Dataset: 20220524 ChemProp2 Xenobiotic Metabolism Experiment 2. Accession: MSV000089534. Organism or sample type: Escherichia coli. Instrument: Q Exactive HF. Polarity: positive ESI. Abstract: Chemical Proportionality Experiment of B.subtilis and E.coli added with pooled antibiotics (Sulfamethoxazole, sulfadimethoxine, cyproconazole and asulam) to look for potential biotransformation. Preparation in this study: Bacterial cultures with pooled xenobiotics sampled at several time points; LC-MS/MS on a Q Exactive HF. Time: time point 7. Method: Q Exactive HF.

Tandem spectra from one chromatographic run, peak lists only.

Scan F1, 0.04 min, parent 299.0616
peak_mz	rel. int.
73.047	136
91.058	223
173.808	85
220.757	145
227.040	72
256.272	72
268.997	448
285.028	999
299.061	528

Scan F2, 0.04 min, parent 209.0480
peak_mz	rel. int.
91.058	190
125.082	757
167.056	213
194.996	155
204.183	155
207.034	186
209.047	999

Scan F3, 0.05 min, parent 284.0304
peak_mz	rel. int.
73.047	240
91.058	271
93.054	195
115.048	87
267.998	107
268.974	109
269.971	999
270.000	493

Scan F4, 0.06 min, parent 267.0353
peak_mz	rel. int.
73.047	513
91.058	999
110.958	48
114.073	47
119.058	44
154.886	52
155.156	45
211.027	52
227.022	92
229.001	287
247.010	92
248.991	53
252.983	173
265.021	137

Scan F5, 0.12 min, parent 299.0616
peak_mz	rel. int.
73.047	162
91.058	223
225.043	78
227.040	119
268.997	375
283.055	71
285.028	999
299.062	559

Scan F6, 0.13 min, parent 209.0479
peak_mz	rel. int.
73.048	213
91.058	220
125.083	736
160.184	211
167.055	187
207.033	221
209.047	999

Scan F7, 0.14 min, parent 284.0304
peak_mz	rel. int.
55.050	82
73.047	254
75.044	103
81.080	92
91.058	439
92.057	141
267.996	216
269.977	999
270.000	581

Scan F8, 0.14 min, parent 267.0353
peak_mz	rel. int.
50.966	42
73.047	561
91.058	999
211.027	73
223.033	82
223.054	55
227.022	112
229.001	324
247.012	77
252.983	189
265.018	90
267.034	124

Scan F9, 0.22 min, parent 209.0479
peak_mz	rel. int.
73.047	138
125.082	812
197.170	170
207.032	252
209.047	999

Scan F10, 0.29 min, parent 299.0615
peak_mz	rel. int.
73.047	96
82.035	53
90.068	57
91.058	240
156.810	64
224.867	76
226.818	69
227.041	92
268.997	364
283.051	62
285.028	999
299.062	483

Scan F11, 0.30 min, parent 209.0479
peak_mz	rel. int.
91.058	294
93.034	174
125.082	539
207.033	285
209.048	999

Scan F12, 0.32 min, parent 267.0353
peak_mz	rel. int.
73.047	579
91.058	999
97.890	42
99.905	38
211.026	52
222.842	44
224.864	84
227.022	124
229.001	250
247.012	72
251.004	49
252.983	197
265.020	126
267.035	116

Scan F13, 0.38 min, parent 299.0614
peak_mz	rel. int.
73.047	155
91.058	364
224.861	97
253.148	57
268.996	421
283.053	75
285.028	999
299.060	413

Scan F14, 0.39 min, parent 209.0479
peak_mz	rel. int.
91.058	165
125.082	416
167.055	179
207.033	181
209.047	999

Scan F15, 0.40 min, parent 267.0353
peak_mz	rel. int.
73.047	586
91.058	999
211.026	55
224.874	66
227.022	104
229.001	354
247.014	47
252.983	211
265.020	89
267.035	143

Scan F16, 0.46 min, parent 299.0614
peak_mz	rel. int.
73.047	176
91.058	261
93.055	62
224.874	106
258.728	69
268.998	377
283.052	106
285.028	999
299.062	548

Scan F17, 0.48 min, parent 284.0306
peak_mz	rel. int.
53.027	88
91.058	307
224.872	177
267.999	111
269.978	999
270.001	340

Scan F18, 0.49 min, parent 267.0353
peak_mz	rel. int.
50.071	43
58.086	46
63.063	42
73.047	583
91.058	999
103.927	45
211.027	69
224.872	95
227.022	101
229.002	264
246.891	45
247.012	143
251.243	60
252.983	213
265.019	76
267.032	106

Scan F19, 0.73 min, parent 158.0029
peak_mz	rel. int.
72.081	52
78.998	95
95.049	20
97.008	372
106.992	235
113.060	48
125.003	999
148.018	28

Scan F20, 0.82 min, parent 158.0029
peak_mz	rel. int.
72.081	52
78.998	83
97.008	373
106.992	222
113.060	45
125.003	999
130.065	39
148.019	29

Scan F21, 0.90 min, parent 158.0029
peak_mz	rel. int.
72.081	46
78.998	91
97.008	350
106.992	203
113.060	40
125.003	999
130.066	48
148.019	29

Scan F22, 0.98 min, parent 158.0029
peak_mz	rel. int.
72.081	48
78.998	82
97.008	375
106.992	213
113.060	45
125.003	999
130.065	91
148.018	32

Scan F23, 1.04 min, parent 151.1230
peak_mz	rel. int.
66.939	19
70.066	20
75.890	18
81.070	29
93.070	24
95.086	18
100.025	31
107.085	31
109.065	38
109.102	23
116.967	24
117.966	25
118.035	30
118.963	20
123.081	20
128.020	66
146.030	31
151.123	999

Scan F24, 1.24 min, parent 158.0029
peak_mz	rel. int.
72.081	39
78.998	87
97.008	367
106.992	243
113.060	49
125.003	999
130.065	35
148.018	34

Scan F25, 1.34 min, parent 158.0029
peak_mz	rel. int.
72.081	56
78.998	85
95.050	28
97.008	372
106.992	230
113.060	41
125.003	999
130.065	40
148.018	36

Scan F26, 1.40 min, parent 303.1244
peak_mz	rel. int.
63.007	50
93.017	49
121.065	866
122.068	999
123.071	77
165.038	61
166.041	71
224.891	108
303.127	79

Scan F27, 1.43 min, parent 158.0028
peak_mz	rel. int.
72.081	41
78.998	85
97.008	349
106.992	218
113.060	59
125.003	999
148.018	27

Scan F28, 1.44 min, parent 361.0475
peak_mz	rel. int.
106.128	31
191.114	33
209.002	176
217.930	95
217.956	153
227.011	75
323.153	38
333.053	999

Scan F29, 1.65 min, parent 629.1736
peak_mz	rel. int.
204.998	50
219.101	26
303.333	68
323.051	49
341.061	195
359.072	999
369.055	231
583.173	44
601.177	190

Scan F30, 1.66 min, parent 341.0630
peak_mz	rel. int.
53.972	73
78.977	72
80.948	999
90.927	73
91.058	190
204.997	396
235.019	138
244.008	90
256.043	120
260.907	93
272.002	109
303.340	97
323.051	148
341.062	903

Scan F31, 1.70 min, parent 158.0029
peak_mz	rel. int.
72.081	46
78.998	82
97.008	379
106.992	215
113.060	44
125.003	999
148.018	26

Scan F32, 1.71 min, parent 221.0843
peak_mz	rel. int.
73.047	381
76.011	39
91.058	999
111.081	45
150.124	42
198.024	59
204.102	71
221.085	69

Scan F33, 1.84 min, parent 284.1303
peak_mz	rel. int.
72.052	26
75.027	39
93.071	33
121.065	999
130.065	38
136.099	59
164.073	34
164.107	43
192.102	99
217.073	37
224.893	61
266.128	95
269.979	83
279.096	32
280.877	31

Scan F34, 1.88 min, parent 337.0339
peak_mz	rel. int.
190.963	54
220.182	103
243.023	60
261.035	70
279.046	312
289.028	99
302.347	59
303.323	69
308.999	94
309.038	999
334.669	57
337.032	240

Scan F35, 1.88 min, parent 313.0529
peak_mz	rel. int.
74.098	50
84.960	200
95.864	57
237.055	95
255.065	691
267.050	77
273.076	173
285.058	606
303.068	999

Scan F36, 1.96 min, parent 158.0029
peak_mz	rel. int.
72.081	39
78.998	87
97.008	384
106.992	235
113.060	44
125.003	999
148.019	25

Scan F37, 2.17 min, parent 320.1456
peak_mz	rel. int.
153.013	43
181.088	45
193.134	230
221.875	50
224.883	65
251.124	130
254.122	52
269.135	272
279.118	65
287.145	604
297.130	999
315.140	686
320.145	58

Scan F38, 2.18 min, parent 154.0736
peak_mz	rel. int.
56.965	232
68.943	21
69.071	27
70.066	999
76.921	28
86.097	40
93.081	24
95.031	41
98.048	51
98.097	22
108.081	29
111.056	40
112.027	95
112.059	44
124.034	54
125.071	26
126.079	64
137.071	47
143.060	44
152.065	112
154.074	935

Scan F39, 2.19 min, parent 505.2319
peak_mz	rel. int.
84.960	619
102.971	112
267.101	64
285.112	328
295.097	82
303.123	255
303.315	22
313.107	999
313.149	45
331.118	420
336.121	50

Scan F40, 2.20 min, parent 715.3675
peak_mz	rel. int.
84.960	240
95.068	29
102.970	48
128.068	33
224.893	76
265.034	30
267.102	55
285.113	225
295.098	79
303.124	179
313.107	999
331.117	449
